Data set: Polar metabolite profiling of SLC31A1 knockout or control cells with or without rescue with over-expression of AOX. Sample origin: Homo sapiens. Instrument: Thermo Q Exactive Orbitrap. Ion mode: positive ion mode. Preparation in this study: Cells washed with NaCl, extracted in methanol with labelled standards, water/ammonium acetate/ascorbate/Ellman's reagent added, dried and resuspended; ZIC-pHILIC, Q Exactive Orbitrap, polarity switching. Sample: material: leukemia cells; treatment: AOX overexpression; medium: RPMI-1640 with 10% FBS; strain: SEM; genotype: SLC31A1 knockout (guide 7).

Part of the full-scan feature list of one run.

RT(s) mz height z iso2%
457 156.029 1.5e6 1 -
459 274.103 4.9e6 1 2
460 230.113 8.1e5 1 -
462 329.061 1.4e6 1 -
462 252.108 7.5e5 - -
462 351.042 5.5e5 1 -
463 229.082 5.3e5 1 -
465 375.091 7.9e5 - -
465 168.077 4.5e5 - -
472 203.066 6.3e6 1 -
472 175.108 1.2e6 1 -
472 137.035 7.1e5 - -
474 166.053 4.1e6 1 6
474 214.071 2.5e6 1 -
474 185.056 2.2e6 1 -
474 247.092 1.6e6 - -
474 276.071 1.3e6 - -
474 306.129 1.0e6 1 -
474 167.045 9.4e5 - -
474 163.071 6.4e5 - -
474 243.047 5.3e5 - -
477 323.011 7.7e5 - -
477 172.067 5.4e5 - -
477 248.076 4.8e5 - -
478 192.041 6.8e5 - -
478 472.109 5.5e5 1 -
478 430.090 5.2e5 - -
480 232.081 2.4e6 1 -
480 204.087 1.1e6 1 -
481 192.050 9.2e7 1 1
481 247.058 4.3e6 1 3
481 438.099 1.3e6 1 -
481 217.082 8.8e5 - -
481 269.039 8.4e5 - -
481 130.050 7.7e5 - -
481 392.118 4.5e5 1 -
483 212.095 2.9e6 1 -
483 713.062 2.3e6 1 88
483 711.064 1.9e6 1 -
483 357.081 1.1e6 1 -
483 202.035 1.0e6 - -
483 709.067 9.9e5 - -
483 397.072 9.2e5 1 -
483 338.049 6.6e5 - -
483 340.046 5.5e5 - -
483 719.053 5.3e5 - -
484 717.056 1.1e6 - -
484 210.061 5.0e5 - -
486 294.082 1.5e6 1 -
486 174.040 1.2e6 1 -
486 236.076 1.0e6 - -
486 173.056 8.2e5 - -
487 250.092 6.4e6 1 2
487 171.113 6.2e5 - -
487 192.042 6.0e5 - -
487 238.082 4.5e5 - -
487 235.092 4.4e5 - -
489 259.092 5.8e5 1 -
490 319.076 2.0e6 1 -
490 220.082 6.8e5 - -
492 155.045 4.2e6 1 -
493 302.097 1.1e6 1 8
493 277.102 8.3e5 1 -
495 166.090 5.1e5 1 -
495 291.068 4.4e5 - -
496 247.140 9.3e5 1 -
496 141.999 6.1e5 - -
499 219.097 3.7e6 1 -
499 201.087 6.8e5 - -
499 344.107 5.5e5 - -
505 415.083 5.9e5 1 -
507 233.077 1.9e6 1 -
507 215.066 5.4e5 - -
507 310.113 5.0e5 - -
508 192.087 5.6e6 1 1
508 125.076 2.9e6 - -
508 74.060 6.3e5 - -
511 132.066 6.0e7 1 1
511 86.060 1.3e6 1 -
511 114.055 4.9e5 - -
513 156.077 7.9e6 1 1
513 164.085 4.7e5 - -
514 165.087 1.3e7 - -
514 118.079 1.4e6 - -
514 355.067 4.9e5 1 -
516 441.162 1.6e7 1 3
516 132.076 1.4e7 1 1
516 104.107 8.1e6 1 -
519 666.129 1.2e6 1 8
520 258.110 5.8e7 1 1
520 430.107 8.9e5 1 -
520 184.073 4.8e5 - -
520 189.196 4.5e5 - -
522 249.108 7.7e6 - -
522 90.055 5.7e6 1 -
522 94.062 1.3e6 - -
522 129.066 5.8e5 - -
523 126.022 1.7e7 - -
525 345.055 1.5e6 1 -
525 323.094 7.7e5 - -
526 166.071 1.2e6 - -
526 322.076 8.3e5 - -
526 275.077 4.5e5 - -
528 251.036 9.0e5 - -
528 167.048 8.9e5 - -
528 276.071 8.5e5 - -
528 128.018 8.3e5 - -
528 278.086 7.9e5 1 -
528 351.009 5.3e5 1 -
528 357.081 5.1e5 1 -
529 293.098 7.7e6 1 2
529 361.056 4.6e6 - -
529 177.039 4.2e6 1 -
529 378.082 1.8e6 - -
529 174.040 9.0e5 - -
529 141.018 7.8e5 - -
529 210.061 6.1e5 - -
529 168.011 5.9e5 - -
531 266.087 4.1e6 1 -
531 360.060 1.2e6 - -
531 129.018 6.6e5 - -
531 236.076 5.9e5 - -
531 382.041 5.5e5 - -
531 368.081 4.9e5 - -
531 248.076 4.8e5 - -
532 292.114 1.2e6 1 -
532 291.082 1.1e6 1 -
532 426.047 6.2e5 1 -
532 204.044 5.0e5 - -
533 348.069 6.6e7 1 2
533 333.085 2.4e7 1 4
533 170.058 2.0e7 1 -
533 136.061 4.1e6 1 -
533 265.103 2.9e6 1 -
533 232.081 2.5e6 1 12
533 336.089 2.4e6 - -
533 383.038 2.2e6 1 -
533 110.027 2.1e6 - -
533 194.066 9.1e5 - -
533 362.059 6.5e5 1 -
533 280.102 5.7e5 - -
533 97.028 5.3e5 - -
533 199.021 4.5e5 - -
535 233.077 3.5e6 1 -
535 209.077 2.3e6 1 -
536 146.092 5.2e5 - -
538 171.076 5.9e6 1 -
539 130.050 9.6e7 1 1
539 147.076 7.0e7 1 1
539 131.053 5.5e6 1 3
539 84.044 4.0e6 - -
539 101.071 1.1e6 - -
539 433.093 8.1e5 - -
539 148.074 5.1e5 - -
542 664.114 4.9e6 1 6
544 347.071 1.0e7 - -
544 393.102 4.1e6 1 3
544 250.111 8.1e5 - -
544 342.102 7.9e5 - -
545 133.061 4.0e7 1 1
545 257.077 4.3e6 1 -
545 263.087 4.0e6 1 -
545 87.055 2.8e6 - -
545 329.061 1.4e6 1 -
545 116.034 1.3e6 - -
545 268.103 7.3e5 - -
545 493.110 7.2e5 1 -
545 415.083 7.1e5 1 -
545 245.077 5.2e5 - -
548 191.066 2.2e6 1 -
548 303.081 1.0e6 1 -
548 239.066 1.0e6 1 -
548 188.055 4.7e5 - -
548 433.107 4.4e5 - -
550 190.071 4.7e5 - -
551 248.124 1.1e6 1 -
551 364.123 4.9e5 1 -
553 294.082 3.7e6 1 -
553 144.077 7.7e5 - -
553 290.098 5.6e5 1 -
554 74.096 8.9e5 - -
554 86.060 6.6e5 - -
556 104.071 3.8e6 1 -
556 302.097 2.9e6 1 3
556 106.050 1.3e6 - -
556 162.076 6.9e5 - -
556 87.044 5.4e5 - -
557 118.086 9.3e5 - -
559 148.054 8.4e5 - -
559 508.109 4.5e5 1 -
560 84.044 7.2e6 - -
560 252.108 7.0e5 - -
560 558.164 4.6e5 1 -
562 540.156 4.7e5 1 -
562 76.039 4.6e5 - -
563 149.064 7.6e6 1 1
563 102.055 6.0e6 1 -
563 171.076 4.7e6 1 -
563 154.074 3.8e6 - -
563 131.034 5.4e5 - -
